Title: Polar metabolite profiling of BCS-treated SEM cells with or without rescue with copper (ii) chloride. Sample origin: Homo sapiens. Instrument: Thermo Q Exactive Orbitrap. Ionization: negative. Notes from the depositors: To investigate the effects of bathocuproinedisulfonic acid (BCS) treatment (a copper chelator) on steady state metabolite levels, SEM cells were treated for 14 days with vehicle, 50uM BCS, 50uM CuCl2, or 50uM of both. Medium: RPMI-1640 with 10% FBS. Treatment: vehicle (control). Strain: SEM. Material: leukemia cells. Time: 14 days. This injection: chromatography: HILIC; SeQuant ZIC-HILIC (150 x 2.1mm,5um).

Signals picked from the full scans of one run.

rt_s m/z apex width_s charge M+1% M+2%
9 135.945 7.7e5 40 - - -
13 89.024 6.9e5 25 - - -
14 125.024 1.0e6 25 - - -
14 141.019 2.7e5 17 - - -
14 205.036 2.5e5 10 - - -
16 81.046 5.8e5 8 - - -
24 81.046 5.5e5 8 - - -
38 205.035 1.2e5 8 - - -
48 81.046 5.4e5 14 - - -
56 89.024 6.3e5 33 - - -
62 81.046 5.5e5 9 1 7 -
79 394.976 1.1e5 20 - - -
97 81.046 5.3e5 6 - - -
101 865.510 6.4e5 8 1 58 -
101 819.523 3.4e5 6 1 51 -
101 821.536 1.9e5 6 - - -
101 300.117 9.7e4 4 - - -
103 534.302 4.8e5 8 1 29 -
103 647.250 2.5e5 6 1 35 -
103 619.219 2.0e5 6 1 40 -
103 675.284 1.6e5 6 1 26 -
103 645.234 1.0e5 6 - - -
103 484.306 1.8e6 7 1 25 5
103 465.305 3.0e5 6 1 30 -
103 456.274 2.9e5 7 - - -
103 594.381 1.2e5 6 2 91 -
103 617.203 1.0e5 5 - - -
104 747.521 1.3e6 9 - - -
104 911.571 8.8e5 6 1 54 -
104 775.555 6.2e5 7 - - -
104 810.534 6.2e5 6 - - -
104 87.045 5.3e5 63 - - -
104 98.398 4.9e5 6 - - -
104 473.283 3.3e5 6 - - -
104 187.098 2.8e5 7 - - -
104 416.762 2.0e5 6 2 59 -
104 907.539 1.6e5 6 - - -
104 365.237 1.2e5 4 - - -
104 409.263 1.2e5 4 - - -
104 421.227 1.1e5 6 - - -
104 433.141 1.0e5 4 - - -
104 321.211 9.3e4 4 - - -
106 434.309 7.0e5 9 1 22 -
106 393.769 6.6e5 6 - - -
106 418.271 1.0e5 3 - - -
106 863.573 1.7e6 7 1 43 -
106 861.557 1.1e6 9 1 66 -
106 760.520 1.0e6 7 - - -
106 786.535 9.9e5 9 1 52 -
106 626.274 9.8e5 7 1 25 -
106 812.549 8.3e5 7 1 50 -
106 735.176 7.6e5 7 - - -
106 909.555 7.2e5 6 1 59 -
106 857.526 4.6e5 6 1 62 -
106 833.523 3.0e5 6 - - -
106 318.979 1.1e5 3 - - -
107 265.148 1.5e6 9 1 13 -
107 298.943 1.5e6 6 - - -
107 269.249 1.4e6 9 - - -
107 748.533 1.1e6 12 1 40 -
107 764.530 1.0e6 10 - - -
107 750.551 9.1e5 28 - - -
107 268.983 8.2e5 7 - - -
107 751.553 8.0e5 7 - - -
107 742.542 6.9e5 19 - - -
107 282.280 6.7e5 6 - - -
107 463.264 3.1e5 6 2 47 -
107 279.233 3.0e5 3 - - -
107 307.158 2.5e5 3 - - -
109 423.236 7.2e5 3 - - -
109 379.210 7.0e5 3 - - -
109 281.249 1.7e6 10 1 22 -
109 185.969 9.8e5 16 - - -
109 328.286 9.6e5 6 - - -
109 334.001 9.0e5 10 - - -
109 776.563 6.4e5 7 - - -
109 230.994 4.0e5 10 - - -
109 256.029 2.9e5 7 - - -
110 257.990 5.8e5 8 - - -
110 224.002 1.8e6 11 - - -
110 259.985 1.7e6 15 - - -
110 168.966 1.2e6 9 - - -
110 423.222 1.2e6 10 - - -
110 123.999 1.2e6 12 - - -
110 151.981 1.1e6 9 - - -
110 383.000 9.8e5 7 - - -
110 210.041 9.5e5 15 - - -
110 241.217 9.0e5 9 - - -
110 722.517 8.0e5 15 - - -
110 774.548 7.8e5 13 - - -
110 892.576 5.6e5 12 - - -
110 320.191 5.4e5 6 - - -
110 225.010 5.3e5 9 - - -
110 842.563 4.5e5 15 - - -
110 270.252 4.5e5 7 - - -
110 154.995 4.3e5 7 - - -
110 106.995 3.6e5 7 - - -
110 289.980 3.4e5 7 - - -
111 379.215 6.9e5 6 - - -
111 297.244 4.1e5 9 - - -
